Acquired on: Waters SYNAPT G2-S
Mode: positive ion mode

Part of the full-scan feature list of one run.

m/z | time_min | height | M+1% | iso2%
263.162 | 6.74 | 2.9e3 | - | -
533.270 | 6.74 | 2.4e3 | - | -
193.122 | 6.74 | 2.3e3 | - | -
279.157 | 6.74 | 2.2e3 | - | -
319.151 | 6.74 | 2.0e3 | - | -
109.101 | 6.74 | 1.7e3 | - | -
303.157 | 6.74 | 1.7e3 | - | -
463.192 | 6.74 | 1.6e3 | - | -
460.220 | 6.74 | 1.4e3 | - | -
195.912 | 6.74 | 1.0e3 | - | -
289.178 | 6.80 | 2.9e3 | - | -
483.218 | 6.80 | 2.7e3 | - | -
469.202 | 6.80 | 2.4e3 | - | -
307.188 | 6.80 | 1.5e3 | - | -
315.194 | 6.80 | 1.0e3 | - | -
203.143 | 6.88 | 3.0e3 | - | -
353.192 | 6.88 | 3.0e3 | - | -
359.182 | 6.88 | 2.5e3 | - | -
539.280 | 6.88 | 1.5e3 | - | -
337.198 | 6.88 | 1.3e3 | - | -
414.267 | 6.88 | 1.0e3 | - | -
457.179 | 6.94 | 2.6e3 | - | -
149.132 | 6.94 | 2.5e3 | - | -
207.174 | 6.94 | 2.5e3 | - | -
393.224 | 6.94 | 2.4e3 | - | -
541.297 | 6.94 | 2.2e3 | - | -
391.209 | 6.94 | 2.0e3 | - | -
380.242 | 6.94 | 2.0e3 | - | -
531.292 | 6.94 | 1.9e3 | - | -
354.133 | 6.94 | 1.8e3 | - | -
289.215 | 6.94 | 1.8e3 | - | -
179.143 | 6.94 | 1.7e3 | - | -
521.271 | 6.94 | 1.7e3 | - | -
301.215 | 6.94 | 1.6e3 | - | -
249.185 | 6.94 | 1.5e3 | - | -
537.264 | 6.94 | 1.5e3 | - | -
347.183 | 6.94 | 1.3e3 | - | -
493.204 | 6.94 | 8.7e2 | - | -
511.249 | 7.02 | 2.8e3 | - | -
377.229 | 7.02 | 2.3e3 | - | -
409.219 | 7.02 | 2.1e3 | - | -
303.194 | 7.02 | 1.8e3 | - | -
519.253 | 7.02 | 1.2e3 | - | -
375.214 | 7.02 | 1.2e3 | - | -
317.211 | 7.02 | 1.2e3 | - | -
439.222 | 7.08 | 2.8e3 | - | -
231.174 | 7.08 | 1.4e3 | - | -
567.276 | 7.08 | 1.2e3 | - | -
335.182 | 7.08 | 1.1e3 | - | -
457.238 | 7.08 | 8.9e2 | - | -
305.172 | 7.08 | 7.8e2 | - | -
413.265 | 7.16 | 2.6e3 | - | -
631.342 | 7.16 | 2.6e3 | - | -
479.274 | 7.22 | 2.5e3 | - | -
467.223 | 7.22 | 1.7e3 | - | -
140.068 | 7.22 | 1.4e3 | - | -
493.235 | 7.22 | 9.2e2 | - | -
291.158 | 7.22 | 5.3e2 | - | -
245.153 | 7.28 | 3.1e3 | - | -
171.117 | 7.28 | 2.8e3 | - | -
225.163 | 7.28 | 2.3e3 | - | -
259.168 | 7.28 | 2.1e3 | - | -
241.195 | 7.28 | 2.1e3 | - | -
533.310 | 7.28 | 2.0e3 | - | -
281.187 | 7.28 | 8.6e2 | - | -
215.142 | 7.28 | 7.1e2 | - | -
495.253 | 7.36 | 7.3e2 | - | -
345.201 | 7.36 | 6.8e2 | - | -
419.203 | 7.42 | 2.9e3 | - | -
217.031 | 7.42 | 1.4e3 | - | -
513.208 | 7.42 | 6.9e2 | - | -
507.254 | 7.50 | 1.2e3 | - | -
407.202 | 7.50 | 3.9e2 | - | -
149.025 | 7.56 | 8.3e2 | - | -
537.302 | 7.64 | 2.0e3 | - | -
293.209 | 7.64 | 8.6e2 | - | -
471.257 | 7.64 | 8.5e2 | - | -
497.271 | 7.64 | 8.0e2 | - | -
323.182 | 7.64 | 7.2e2 | - | -
317.174 | 7.70 | 1.6e3 | - | -
491.259 | 7.75 | 1.3e3 | - | -
464.282 | 7.75 | 4.3e2 | - | -
302.231 | 7.75 | 4.3e2 | - | -
350.253 | 7.83 | 2.4e3 | 17 | -
443.201 | 7.83 | 1.6e3 | - | -
215.127 | 7.83 | 5.2e2 | - | -
140.990 | 7.83 | 4.0e2 | - | -
171.119 | 7.83 | 3.2e2 | - | -
144.993 | 7.83 | 2.8e2 | - | -
195.088 | 7.89 | 2.9e2 | - | -
143.959 | 7.97 | 6.0e2 | - | -
117.960 | 8.03 | 1.4e3 | - | -
305.209 | 8.03 | 4.4e2 | - | -
173.132 | 8.03 | 4.2e2 | - | -
273.093 | 8.03 | 4.0e2 | - | -
138.972 | 8.03 | 2.1e2 | - | -
337.234 | 8.10 | 1.1e3 | - | -
235.206 | 8.10 | 4.2e2 | - | -
215.889 | 8.10 | 4.1e2 | - | -
233.078 | 8.10 | 2.7e2 | - | -
317.207 | 8.10 | 2.0e2 | - | -
307.186 | 8.16 | 1.4e3 | - | -
140.994 | 8.16 | 6.2e2 | - | -
259.167 | 8.16 | 5.2e2 | - | -
351.214 | 8.16 | 4.6e2 | - | -
186.185 | 8.16 | 4.4e2 | - | -
113.964 | 8.16 | 3.7e2 | - | -
273.166 | 8.16 | 3.0e2 | - | -
116.972 | 8.22 | 4.9e2 | - | -
116.962 | 8.22 | 3.3e2 | - | -
453.165 | 8.22 | 2.2e2 | - | -
135.970 | 8.22 | 2.0e2 | - | -
385.177 | 8.30 | 1.5e3 | 26 | -
401.152 | 8.35 | 4.0e2 | - | -
286.309 | 8.43 | 1.4e3 | - | -
108.068 | 8.43 | 2.3e2 | - | -
133.975 | 8.49 | 4.0e2 | - | -
326.377 | 8.57 | 2.5e3 | - | -
124.965 | 8.57 | 2.4e3 | - | -
263.198 | 8.57 | 1.6e3 | - | -
235.169 | 8.57 | 1.2e3 | - | -
383.310 | 8.57 | 2.9e2 | - | -
258.278 | 8.57 | 2.6e2 | - | -
176.117 | 8.57 | 2.1e2 | - | -
148.113 | 8.57 | 1.8e2 | - | -
115.964 | 8.63 | 2.5e3 | - | -
141.983 | 8.63 | 2.4e3 | - | -
133.064 | 8.63 | 1.5e3 | - | -
126.960 | 8.68 | 1.1e3 | - | -
335.218 | 8.68 | 1.0e3 | - | -
379.242 | 8.68 | 8.1e2 | - | -
102.955 | 8.68 | 6.3e2 | - | -
105.034 | 8.68 | 4.4e2 | - | -
140.997 | 8.68 | 4.0e2 | - | -
100.012 | 8.68 | 2.3e2 | - | -
149.023 | 8.76 | 2.8e3 | - | -
395.237 | 8.76 | 1.7e3 | - | -
100.510 | 8.76 | 7.7e2 | - | -
145.954 | 8.76 | 5.7e2 | - | -
207.110 | 8.76 | 4.7e2 | - | -
665.293 | 8.76 | 2.5e2 | - | -
219.174 | 8.82 | 1.2e3 | - | -
405.258 | 8.82 | 8.9e2 | - | -
361.234 | 8.82 | 7.7e2 | - | -
279.193 | 8.82 | 6.0e2 | - | -
143.981 | 8.82 | 5.0e2 | - | -
317.207 | 8.82 | 3.0e2 | - | -
277.213 | 8.90 | 7.5e2 | - | -
165.991 | 8.90 | 7.1e2 | - | -
273.184 | 8.90 | 5.5e2 | - | -
167.987 | 8.90 | 4.0e2 | - | -
138.980 | 8.90 | 3.4e2 | - | -
349.234 | 8.96 | 6.0e2 | - | -
293.210 | 9.04 | 3.1e2 | - | -
430.241 | 9.04 | 2.6e2 | - | -
291.228 | 9.09 | 1.1e3 | - | -
174.090 | 9.09 | 5.3e2 | - | -
399.271 | 9.09 | 4.9e2 | - | -
224.026 | 9.09 | 3.1e2 | - | -
313.213 | 9.15 | 2.5e3 | - | -
550.430 | 9.15 | 2.0e3 | 43 | -
345.236 | 9.15 | 1.0e3 | - | -
156.042 | 9.15 | 7.1e2 | - | -
329.191 | 9.15 | 3.9e2 | - | -
363.249 | 9.23 | 3.1e3 | - | -
366.240 | 9.23 | 2.7e3 | 26 | -
311.218 | 9.23 | 2.4e3 | - | -
379.223 | 9.23 | 9.5e2 | - | -
263.237 | 9.23 | 5.6e2 | - | -
245.880 | 9.23 | 2.9e2 | - | -
116.973 | 9.23 | 2.3e2 | - | -
311.126 | 9.29 | 2.4e3 | - | -
315.228 | 9.29 | 1.9e3 | - | -
327.100 | 9.29 | 1.0e3 | - | -
399.215 | 9.29 | 9.1e2 | - | -
325.234 | 9.29 | 4.8e2 | - | -
152.024 | 9.29 | 4.4e2 | - | -
174.084 | 9.29 | 4.4e2 | - | -
621.269 | 9.29 | 3.8e2 | - | -
242.847 | 9.29 | 3.0e2 | - | -
242.248 | 9.37 | 1.4e3 | - | -
305.245 | 9.37 | 1.1e3 | - | -
487.358 | 9.37 | 9.0e2 | - | -
167.056 | 9.37 | 3.5e2 | - | -
377.207 | 9.37 | 2.3e2 | - | -
473.342 | 9.43 | 2.7e3 | - | -
535.321 | 9.43 | 1.3e3 | - | -
273.165 | 9.43 | 1.3e3 | - | -
220.112 | 9.43 | 8.6e2 | - | -
374.303 | 9.43 | 8.2e2 | - | -
318.124 | 9.43 | 4.9e2 | - | -
343.072 | 9.43 | 4.8e2 | - | -
258.822 | 9.43 | 3.9e2 | - | -
120.081 | 9.43 | 3.1e2 | - | -
686.196 | 9.43 | 3.0e2 | - | -
114.066 | 9.51 | 1.6e3 | - | -
447.270 | 9.51 | 1.2e3 | - | -
705.129 | 9.51 | 1.1e3 | - | -
706.129 | 9.51 | 9.5e2 | 63 | 37
337.104 | 9.51 | 8.7e2 | - | -
